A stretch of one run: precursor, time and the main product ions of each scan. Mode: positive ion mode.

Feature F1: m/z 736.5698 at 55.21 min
1) 184.0728(100.0)
2) 185.0764(25.2)
3) 186.0773(10.3)

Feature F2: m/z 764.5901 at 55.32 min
1) 124.9993(3.3)
2) 184.0727(100.0)
3) 185.0764(43.5)
4) 186.0772(43.9)
5) 187.0804(11.3)

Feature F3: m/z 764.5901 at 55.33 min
1) 184.0236(100.0)
2) 185.0345(48.2)
3) 186.0290(51.5)
4) 187.0380(10.9)
5) 705.6973(7.2)

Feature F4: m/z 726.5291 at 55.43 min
1) 361.3450(19.9)
2) 362.3134(31.6)
3) 363.3485(16.8)
4) 364.3127(78.9)
5) 365.3259(100.0)
6) 366.3246(43.8)
7) 601.6041(7.8)
8) 707.6415(15.9)
9) 708.6606(30.6)

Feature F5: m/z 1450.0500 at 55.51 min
1) 361.2914(9.8)
2) 362.2764(8.5)
3) 364.2974(31.3)
4) 365.2875(15.5)
5) 366.3626(5.0)
6) 583.5464(7.4)
7) 584.5986(8.3)
8) 690.6420(5.6)
9) 724.5963(56.1)
10) 725.6168(100.0)
11) 726.5839(44.3)
12) 760.7706(6.8)
13) 947.9044(18.1)
14) 948.8817(18.9)

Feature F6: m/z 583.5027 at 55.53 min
1) 201.1109(6.0)
2) 203.1673(7.7)
3) 261.2603(5.3)
4) 267.1755(7.6)
5) 269.1926(16.4)
6) 277.2313(6.8)
7) 279.2452(100.0)
8) 285.1859(13.7)
9) 287.2885(5.0)
10) 491.5782(15.8)
11) 509.5239(9.0)
12) 547.5695(4.9)
13) 565.5217(29.7)
14) 583.5026(11.9)

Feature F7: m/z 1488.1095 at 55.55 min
1) 669.6024(22.1)
2) 704.6111(23.6)
3) 728.5605(87.0)
4) 744.6615(100.0)
5) 745.7281(16.5)
6) 760.5931(17.8)
7) 763.6979(19.4)
8) 770.8330(17.7)
9) 782.4932(79.3)
10) 783.6815(17.7)
11) 911.7513(22.9)
12) 1203.4427(18.4)
13) 1427.1395(14.6)
14) 1443.8792(17.8)

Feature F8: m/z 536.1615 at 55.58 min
1) 147.0654(20.2)
2) 149.0445(35.2)
3) 221.0840(13.1)
4) 223.0632(9.1)
5) 281.0503(100.0)
6) 299.0608(47.2)
7) 326.9649(14.7)
8) 341.0170(16.6)
9) 344.9754(11.1)
10) 359.0276(7.0)
11) 415.0357(45.4)

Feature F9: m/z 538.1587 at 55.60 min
1) 147.0652(44.4)
2) 149.0444(76.8)
3) 151.0410(18.7)
4) 221.0837(16.4)
5) 281.0501(90.1)
6) 282.0508(43.4)
7) 283.0474(100.0)
8) 299.0606(41.1)
9) 300.0612(19.3)
10) 301.0579(50.6)
11) 328.9621(29.8)
12) 343.0143(17.2)
13) 346.9731(25.0)
14) 417.0327(16.0)

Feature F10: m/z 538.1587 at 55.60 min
1) 281.1101(12.6)
2) 282.1195(8.0)
3) 283.1041(15.1)
4) 504.2668(9.4)
5) 505.2199(47.2)
6) 520.2195(22.5)
7) 521.1869(100.0)
8) 521.8262(3.2)

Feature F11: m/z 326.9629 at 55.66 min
1) 133.1190(10.1)
2) 137.1748(6.7)
3) 174.9560(5.8)
4) 177.1810(6.0)
5) 193.1076(7.6)
6) 251.0435(100.0)
7) 253.2386(5.7)
8) 265.9421(11.5)
9) 267.0400(49.6)
10) 268.1069(6.0)
11) 285.2873(5.9)
12) 299.2304(8.1)
13) 308.2946(22.6)
14) 309.3593(12.6)

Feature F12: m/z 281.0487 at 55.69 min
1) 80.9662(10.7)
2) 165.1828(7.7)
3) 174.0595(23.7)
4) 185.1972(8.8)
5) 207.0857(17.3)
6) 210.2154(9.5)
7) 245.2605(19.9)
8) 263.2666(100.0)
9) 264.3315(76.4)
10) 265.1136(63.6)
11) 267.0755(35.0)

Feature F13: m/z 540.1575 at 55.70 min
1) 147.0652(21.4)
2) 149.0444(40.9)
3) 151.0411(29.6)
4) 281.0503(31.9)
5) 282.0508(27.9)
6) 283.0474(100.0)
7) 284.0475(33.1)
8) 285.0444(39.1)
9) 301.0582(47.2)
10) 302.0583(18.2)
11) 303.0548(19.9)
12) 417.0332(23.7)
13) 418.0341(19.2)
14) 419.0312(65.7)

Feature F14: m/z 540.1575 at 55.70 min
1) 281.0746(3.1)
2) 282.0486(3.0)
3) 283.0663(13.6)
4) 284.0654(4.3)
5) 285.0444(5.9)
6) 506.2163(4.2)
7) 507.1588(46.3)
8) 522.2532(6.4)
9) 523.1706(100.0)

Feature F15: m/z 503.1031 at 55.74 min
1) 147.0653(57.7)
2) 149.0445(100.0)
3) 150.0434(24.1)
4) 221.0838(23.3)
5) 281.0502(69.0)
6) 282.0509(73.6)
7) 299.0605(29.8)
8) 300.0615(35.7)
9) 326.9647(24.8)
10) 327.9650(40.6)
11) 342.0172(20.3)
12) 344.9752(19.0)
13) 345.9754(32.6)
14) 416.0359(31.0)

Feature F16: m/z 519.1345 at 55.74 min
1) 147.0652(21.9)
2) 149.0444(44.9)
3) 221.0835(13.5)
4) 223.0638(5.4)
5) 225.0427(3.1)
6) 281.0500(100.0)
7) 299.0604(45.6)
8) 326.9650(20.3)
9) 341.0168(13.2)
10) 344.9746(14.4)
11) 359.0245(4.5)
12) 415.0354(20.6)

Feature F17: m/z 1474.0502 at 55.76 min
1) 364.2442(11.0)
2) 387.3145(11.5)
3) 390.2659(6.9)
4) 609.7721(17.9)
5) 706.4085(10.7)
6) 724.6028(58.4)
7) 725.6011(14.9)
8) 744.6519(21.8)
9) 750.5256(100.0)
10) 782.6471(8.6)
11) 869.4486(6.0)
12) 946.8717(13.6)
13) 951.7975(9.9)
14) 972.8553(22.6)

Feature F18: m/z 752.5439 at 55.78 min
1) 266.2602(4.7)
2) 362.2983(10.6)
3) 363.3770(8.9)
4) 364.2690(74.6)
5) 365.2634(100.0)
6) 366.2618(52.2)
7) 387.3146(23.9)
8) 388.2943(50.5)
9) 389.3060(36.3)
10) 390.2982(32.7)
11) 391.2859(51.5)
12) 392.2975(25.4)
13) 693.5342(7.1)
14) 734.6046(50.6)

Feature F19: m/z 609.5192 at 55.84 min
1) 199.0618(4.0)
2) 201.1065(4.4)
3) 203.1226(3.9)
4) 269.1304(6.8)
5) 277.1845(7.5)
6) 279.2138(100.0)
7) 285.1613(5.3)
8) 287.1561(5.1)
9) 305.2481(21.1)
10) 311.2041(7.5)
11) 313.2002(5.6)
12) 517.4803(7.3)
13) 535.5449(4.4)
14) 591.5325(36.5)

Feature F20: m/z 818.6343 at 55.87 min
1) 183.9642(100.0)
2) 504.3433(16.1)
3) 505.4385(7.1)
4) 552.3262(8.4)
5) 605.5632(7.6)
6) 632.8474(4.3)
7) 633.6263(36.0)
8) 677.4670(33.3)
9) 678.0802(5.2)
10) 695.6003(4.8)
11) 720.5572(3.5)
12) 759.5424(32.4)
13) 760.6063(45.2)
14) 800.7352(6.0)

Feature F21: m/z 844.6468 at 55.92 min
1) 183.9817(7.5)
2) 659.5860(17.2)
3) 661.6157(3.3)
4) 784.5358(14.6)
5) 785.5965(90.5)
6) 786.7357(100.0)
7) 826.8059(6.8)

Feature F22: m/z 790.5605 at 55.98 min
1) 183.9914(100.0)
2) 184.9955(45.6)
3) 185.9998(33.0)
4) 187.0632(6.7)
5) 605.6224(89.1)
6) 607.5602(3.9)
7) 649.6165(11.8)
8) 692.6501(3.1)
9) 731.5491(89.2)
10) 747.5789(12.2)

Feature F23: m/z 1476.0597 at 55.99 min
1) 690.6697(47.6)
2) 704.7740(10.6)
3) 716.6259(95.5)
4) 726.6846(9.7)
5) 730.7722(12.6)
6) 732.6653(31.6)
7) 742.6726(10.5)
8) 744.7150(61.2)
9) 760.6144(99.2)
10) 770.6832(12.3)
11) 774.8058(13.2)
12) 786.7560(100.0)
13) 800.7417(18.1)
14) 1417.2418(15.3)

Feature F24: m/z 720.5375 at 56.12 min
1) 184.0728(100.0)
2) 185.0766(12.2)
3) 186.0771(4.6)
4) 577.5148(3.7)
5) 578.5191(5.4)
6) 579.5240(37.7)

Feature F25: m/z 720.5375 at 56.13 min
1) 184.0144(21.3)
2) 577.6381(8.9)
3) 578.6466(14.7)
4) 579.6275(100.0)

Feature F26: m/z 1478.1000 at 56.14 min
1) 692.6737(42.3)
2) 706.6512(8.5)
3) 718.6023(100.0)
4) 719.2433(8.0)
5) 732.7416(12.8)
6) 734.7902(8.4)
7) 744.8040(13.8)
8) 760.7042(90.3)
9) 774.7871(21.3)
10) 786.6597(31.1)
11) 787.6337(6.3)
12) 901.8080(10.4)
13) 943.8536(9.6)
14) 1419.2435(10.8)

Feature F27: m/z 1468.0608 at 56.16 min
1) 390.3779(17.1)
2) 577.6583(77.3)
3) 706.6816(35.6)
4) 718.6652(71.2)
5) 732.8636(17.6)
6) 733.7385(40.2)
7) 734.6669(93.5)
8) 735.8739(37.1)
9) 748.7955(21.1)
10) 750.6400(100.0)
11) 760.7052(17.0)
12) 761.7468(26.5)
13) 762.7141(17.6)
14) 917.8430(29.7)

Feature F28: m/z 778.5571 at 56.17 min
1) 387.2494(20.3)
2) 388.2919(40.0)
3) 389.3093(27.8)
4) 390.2969(68.4)
5) 391.2745(100.0)
6) 392.2641(54.9)
7) 637.6635(5.7)
8) 719.5203(24.9)
9) 759.7708(3.6)
10) 760.6264(34.8)

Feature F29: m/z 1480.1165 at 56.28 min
1) 693.6960(13.7)
2) 694.6881(11.9)
3) 718.6279(19.5)
4) 719.6920(40.9)
5) 720.6531(43.8)
6) 732.7266(76.2)
7) 734.6460(9.3)
8) 746.7407(14.2)
9) 748.6874(38.6)
10) 760.6426(26.1)
11) 761.7030(17.0)
12) 762.6737(100.0)
13) 787.7416(11.6)
14) 1421.3341(13.0)

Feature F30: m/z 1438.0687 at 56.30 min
1) 577.5950(74.4)
2) 578.5878(100.0)
3) 579.5649(45.6)
4) 718.5852(48.7)
5) 719.5989(67.4)
6) 720.5851(35.4)

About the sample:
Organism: Homo sapiens
Mass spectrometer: LTQ Orbitrap Velos
Study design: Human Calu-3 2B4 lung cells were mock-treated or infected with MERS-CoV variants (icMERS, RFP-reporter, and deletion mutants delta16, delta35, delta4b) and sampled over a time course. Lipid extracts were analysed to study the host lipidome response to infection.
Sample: method: lipidomics, positive mode; time: 0 hours; treatment: MERS-CoV delta35 mutant infection; material: Calu-3 2B4 cells
Dataset: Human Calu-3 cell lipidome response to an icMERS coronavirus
